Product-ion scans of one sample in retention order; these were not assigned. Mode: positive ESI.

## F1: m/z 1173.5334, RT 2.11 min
172.071; 0.046
352.162; 0.083
355.136; 0.053
380.157; 0.303
385.183; 0.043
418.172; 0.041
444.220; 0.045
454.205; 0.091
472.216; 0.075
511.197; 1.000
512.201; 0.128
547.249; 0.079
565.243; 0.081
582.269; 0.044
610.266; 0.141
1155.522; 0.266
1156.524; 0.082

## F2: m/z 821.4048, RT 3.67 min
120.081; 0.041
215.139; 0.046
223.108; 0.075
270.145; 0.089
339.167; 0.053
357.177; 0.116
367.162; 0.061
385.172; 0.103
450.199; 0.082
468.209; 1.000
469.213; 0.143
486.220; 0.247
581.293; 0.148

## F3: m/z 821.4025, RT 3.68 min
120.081; 0.054
215.139; 0.052
223.108; 0.055
270.145; 0.070
339.166; 0.050
357.177; 0.083
367.161; 0.042
385.172; 0.122
450.199; 0.080
468.209; 1.000
469.213; 0.124
486.220; 0.234
581.293; 0.183

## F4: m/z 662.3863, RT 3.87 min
229.155; 0.099
234.124; 0.447
249.171; 0.303
277.166; 1.000
278.170; 0.089
342.239; 0.060
362.255; 0.062
390.250; 0.334
391.253; 0.048

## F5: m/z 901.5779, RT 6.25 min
639.532; 0.102
657.543; 1.000
658.547; 0.276

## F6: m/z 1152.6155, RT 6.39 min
103.882; 0.021
104.953; 0.021
128.064; 0.046
128.068; 0.052
298.258; 0.020
362.759; 0.022
425.834; 0.023
455.832; 0.021
729.551; 0.024
798.334; 0.040
815.357; 0.064
1065.536; 0.030
1078.615; 0.041
1108.597; 0.077
1134.600; 0.121
1149.600; 0.025
1152.615; 1.000

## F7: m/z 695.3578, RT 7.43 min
233.113; 0.069
525.228; 1.000
526.232; 0.171
695.359; 0.203

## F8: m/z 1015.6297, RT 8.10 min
112.843; 0.026
112.848; 0.047
112.955; 0.009
112.959; 0.019
315.105; 0.010
365.241; 0.014
367.246; 0.016
379.257; 0.076
489.232; 0.009
513.304; 0.011
535.372; 0.096
536.377; 0.013
549.388; 0.208
550.391; 0.037
659.362; 0.063
660.364; 0.013
1015.629; 1.000

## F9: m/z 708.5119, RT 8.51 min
123.081; 0.040
439.203; 0.055
495.267; 0.595
496.271; 0.116
551.329; 1.000
552.333; 0.297
607.392; 0.607
608.395; 0.194
663.455; 0.182
664.458; 0.053

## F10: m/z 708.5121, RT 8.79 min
439.203; 0.062
495.266; 0.667
496.270; 0.120
551.329; 1.000
552.332; 0.217
607.391; 0.607
608.395; 0.213
663.454; 0.161
664.458; 0.050

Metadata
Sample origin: Variovorax sp. OV084
MS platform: Q Exactive
Extract: methanol-water (1:1)
Medium: R2A
Strain: Variovorax sp. OV084
Method: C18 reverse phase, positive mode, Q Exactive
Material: culture supernatant
Study: Populus trees 153 microbial isolates
MassIVE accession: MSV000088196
